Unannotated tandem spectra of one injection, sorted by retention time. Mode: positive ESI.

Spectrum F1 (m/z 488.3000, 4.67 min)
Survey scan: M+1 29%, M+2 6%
74.0964 999

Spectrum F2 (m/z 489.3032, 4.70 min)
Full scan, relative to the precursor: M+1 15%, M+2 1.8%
74.0964 999; 75.0998 162

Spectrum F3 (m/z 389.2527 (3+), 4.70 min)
202.1074 999; 123.1168 797
143.0941 692; 216.1229 598
284.6828 454; 184.1333 367
81.0699 289; 84.0808 262
245.1493 229; 284.1852 223
285.1819 195; 184.1696 191
389.2507 168; 159.0652 157
145.0495 142; 85.0648 130
485.2859 128; 250.1540 126
324.2165 114; 227.1389 107
416.2274 102; 284.5170 99
327.2274 90; 302.1957 89
334.7272 86; 162.0761 83
143.5959 77; 193.1385 73
367.2586 66; 228.1227 65
585.3748 64; 102.0913 62
114.5651 61; 203.1110 60
184.6349 58; 140.1434 57

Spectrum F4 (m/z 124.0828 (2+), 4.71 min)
83.0603 999; 83.0560 469
82.0526 312; 83.0240 242

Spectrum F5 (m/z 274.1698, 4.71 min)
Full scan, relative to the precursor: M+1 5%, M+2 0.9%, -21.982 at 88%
274.1703 999; 74.0964 105

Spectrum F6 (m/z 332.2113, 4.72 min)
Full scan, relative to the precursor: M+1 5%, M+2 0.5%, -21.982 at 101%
332.2119 999

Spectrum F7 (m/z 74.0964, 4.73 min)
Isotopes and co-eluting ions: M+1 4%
74.0964 999

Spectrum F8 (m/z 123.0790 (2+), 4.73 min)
82.0526 999; 123.0793 66

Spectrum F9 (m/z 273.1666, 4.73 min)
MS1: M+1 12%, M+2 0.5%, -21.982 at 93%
273.1669 999

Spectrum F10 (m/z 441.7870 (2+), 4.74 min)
216.1229 999; 284.6828 719
123.1168 716; 202.1074 651
184.1332 471; 184.1696 297
284.1852 269; 84.0808 248
285.1817 245; 81.0699 232
334.7272 230; 159.0652 204
245.1492 184; 485.2857 165
143.0941 154; 85.0648 148
585.3741 132; 291.1931 120
234.1774 118; 115.0390 106
327.2272 96; 528.3281 93
102.0914 89; 166.1590 89
250.1540 89; 227.1389 86
367.2586 84; 324.2165 77
264.6672 76; 385.2690 73
302.1957 73; 391.7429 62
162.0760 53; 184.6349 53
242.1382 50; 193.1386 49

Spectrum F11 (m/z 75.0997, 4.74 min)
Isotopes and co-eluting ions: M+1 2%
75.0998 999; 75.0553 8

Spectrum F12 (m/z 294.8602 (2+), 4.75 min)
202.1074 999; 123.1168 817
143.0941 779; 216.1229 537
81.0699 495; 133.0648 371
84.0808 330; 145.0496 310
85.0648 279; 57.0702 258
114.5652 253; 245.1492 238
59.0494 217; 159.0652 199
184.1333 181; 227.1389 176
99.0440 147; 67.0544 132
102.0914 125; 95.0855 109
162.0761 109; 58.0654 107
115.0390 90; 302.1959 81
143.5958 71; 169.0971 69
156.1018 68; 126.0550 63
284.1855 56; 228.1227 56
124.1201 55; 203.1111 53
123.0784 49; 140.1434 48
144.0657 46; 103.0754 37

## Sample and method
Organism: Mus musculus
Acquired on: Thermo Exactive Plus Orbitrap
Method: HILIC, positive mode
Time: 9 h
Material: bone marrow-derived macrophages
Treatment: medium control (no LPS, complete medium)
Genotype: wild type
Sample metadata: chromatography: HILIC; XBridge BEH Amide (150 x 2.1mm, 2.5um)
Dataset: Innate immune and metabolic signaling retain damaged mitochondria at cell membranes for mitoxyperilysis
